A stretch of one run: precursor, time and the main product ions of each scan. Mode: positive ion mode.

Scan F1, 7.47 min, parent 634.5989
187.147/31, 203.182/108, 233.195/58, 239.149/119, 257.246/49, 269.224/199,
287.232/214, 287.245/38, 313.275/999, 337.283/111, 361.279/137, 505.251/51,
599.503/499, 617.420/56, 617.513/337, 634.595/798

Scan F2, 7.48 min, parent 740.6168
100.115/394, 184.067/92, 599.498/993, 681.484/999

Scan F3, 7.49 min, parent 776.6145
184.073/185, 294.312/21, 307.304/22, 385.274/425, 392.293/207, 635.538/127,
716.449/32, 716.479/41, 733.502/15, 776.617/999

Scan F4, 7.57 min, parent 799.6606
88.116/10, 124.998/19, 149.023/55, 150.030/82, 184.071/349, 279.160/61,
391.285/320, 392.292/221, 658.563/57, 658.588/143, 756.520/115, 799.662/999

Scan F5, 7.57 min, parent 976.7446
417.382/12, 445.375/282, 916.513/72, 976.747/999

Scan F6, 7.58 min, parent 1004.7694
354.155/35, 429.372/999, 987.765/52, 1004.780/971

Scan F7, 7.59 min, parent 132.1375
58.071/131, 72.087/122, 74.065/49, 86.098/720, 115.135/103, 132.139/999

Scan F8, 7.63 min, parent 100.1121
53.042/41, 55.057/999, 83.088/805, 100.114/862

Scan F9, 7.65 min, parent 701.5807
59.066/27, 133.088/14, 165.091/15, 277.217/39, 347.182/65, 347.201/22,
460.330/75, 603.525/244, 701.591/999

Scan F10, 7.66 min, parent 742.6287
100.113/425, 184.073/897, 337.259/173, 579.530/341, 601.518/463, 699.476/999

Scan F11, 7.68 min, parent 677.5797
59.062/151, 184.069/58, 253.256/9, 351.234/32, 579.541/209, 677.584/999

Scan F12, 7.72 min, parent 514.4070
88.120/36, 327.196/139, 514.414/999

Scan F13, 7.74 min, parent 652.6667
59.074/52, 88.115/256, 297.270/999, 311.290/120, 325.313/123, 652.659/348

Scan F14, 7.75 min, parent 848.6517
184.071/6, 184.082/17, 663.616/74, 789.487/121, 790.597/92, 790.622/23,
794.447/12, 848.649/999

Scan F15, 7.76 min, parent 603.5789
123.124/37, 133.088/5, 530.487/112, 530.514/82, 601.663/35, 603.585/999

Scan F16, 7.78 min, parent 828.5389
163.148/16, 184.072/22, 184.079/23, 197.081/56, 211.144/7, 237.107/12,
263.252/14, 267.206/8, 309.273/14, 623.514/13, 645.466/39, 645.487/154,
768.511/61, 768.535/24, 768.562/21, 769.475/73, 769.499/57, 793.577/22,
793.605/65, 793.636/29, 793.656/15, 828.546/999

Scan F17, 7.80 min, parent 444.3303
165.091/149, 227.121/65, 277.216/36, 315.180/638, 383.998/113, 427.309/999

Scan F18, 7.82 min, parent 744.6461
100.113/43, 184.063/101, 603.536/999, 735.996/37

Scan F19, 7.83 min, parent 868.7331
59.060/6, 59.066/11, 184.076/21, 207.997/14, 264.259/12, 264.277/13,
425.349/10, 612.633/8, 630.617/151, 648.625/13, 786.590/14, 792.665/83,
792.694/55, 808.637/28, 810.596/149, 810.647/41, 810.677/62, 810.716/21,
868.737/999

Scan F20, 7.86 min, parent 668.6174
100.113/200, 295.198/49, 296.200/22, 385.273/91, 608.472/57, 651.550/7,
668.617/999

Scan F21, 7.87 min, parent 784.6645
146.982/61, 184.073/343, 185.078/31, 264.268/231, 579.520/77, 586.597/122,
601.502/64, 601.520/94, 604.607/450, 622.602/54, 651.534/30, 725.508/269,
766.658/999, 784.662/242

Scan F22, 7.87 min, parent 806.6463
184.074/227, 387.271/14, 387.294/51, 420.323/27, 510.288/11, 623.494/54,
665.527/8, 665.590/31, 747.488/24, 784.581/11, 804.097/11, 806.643/999

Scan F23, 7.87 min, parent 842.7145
184.073/236, 353.232/145, 503.299/260, 784.583/866, 812.570/330, 825.551/999,
842.721/897

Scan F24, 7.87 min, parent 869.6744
59.063/56, 184.071/18, 601.520/32, 782.552/12, 784.594/159, 793.663/37,
809.535/37, 809.653/62, 811.596/12, 869.683/999

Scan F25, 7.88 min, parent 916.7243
219.143/45, 429.371/999, 821.474/72, 916.721/217

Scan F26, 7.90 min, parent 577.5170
57.073/12, 89.062/32, 109.103/10, 122.070/21, 133.084/27, 147.082/14,
177.106/27, 209.117/14, 210.119/17, 277.206/12, 277.218/16, 278.222/49,
304.249/12, 322.244/30, 447.259/10, 448.256/40, 448.269/48, 560.397/297,
577.519/999

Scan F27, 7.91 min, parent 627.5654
293.219/646, 311.243/999, 535.596/437, 609.535/932

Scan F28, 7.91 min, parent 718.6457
100.113/256, 126.001/23, 184.072/581, 313.274/393, 327.285/148, 341.306/113,
406.308/598, 603.520/101, 603.543/327, 617.523/407, 619.552/102, 718.645/999

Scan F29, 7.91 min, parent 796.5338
264.268/39, 277.205/8, 277.225/11, 616.599/103, 634.605/52, 779.495/6,
779.517/88, 796.534/999

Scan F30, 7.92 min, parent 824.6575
184.073/125, 683.601/69, 765.528/110, 815.531/38, 824.646/999

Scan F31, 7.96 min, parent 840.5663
57.071/7, 184.070/44, 277.211/31, 823.523/66, 823.549/53, 840.573/999

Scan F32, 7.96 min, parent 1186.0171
521.310/34, 565.330/196, 591.494/387, 617.511/999, 1186.035/139

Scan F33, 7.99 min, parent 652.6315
59.066/200, 261.119/105, 355.288/246, 652.638/999

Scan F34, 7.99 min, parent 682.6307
88.114/138, 496.254/33, 497.276/98, 609.401/290, 665.441/76, 665.463/539,
682.624/999

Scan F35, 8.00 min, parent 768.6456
100.110/100, 184.070/30, 341.308/135, 377.205/38, 579.530/36, 579.564/36,
627.533/999, 643.545/37, 653.554/132, 709.499/39, 709.538/52, 768.645/584

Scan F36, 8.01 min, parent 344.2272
98.985/843, 153.070/44, 174.992/734, 250.992/903, 327.012/948, 327.074/999,
327.101/129, 327.200/290, 344.230/66

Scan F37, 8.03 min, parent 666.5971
133.078/159, 177.119/92, 184.080/187, 234.195/35, 277.220/518, 311.295/999,
341.293/192, 531.416/159, 551.496/81, 609.409/114, 631.552/174, 648.616/382,
649.441/902

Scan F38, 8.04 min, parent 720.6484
83.087/20, 100.113/192, 321.201/23, 322.215/26, 365.349/23, 579.533/405,
605.556/22, 632.393/15, 660.493/66, 720.651/999

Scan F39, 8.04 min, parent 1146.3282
184.077/152, 281.049/141, 281.060/94, 295.107/96, 341.012/104, 355.069/449,
371.107/999, 415.029/171, 429.091/465, 445.113/414, 503.098/252, 1116.198/187

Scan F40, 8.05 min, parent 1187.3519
59.065/70, 635.504/76, 1187.359/999

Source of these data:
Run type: pooled QC
Method: positive mode
Data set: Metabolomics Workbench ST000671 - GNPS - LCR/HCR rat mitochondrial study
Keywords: Metabolomics Workbench, ST000671, MS analysis
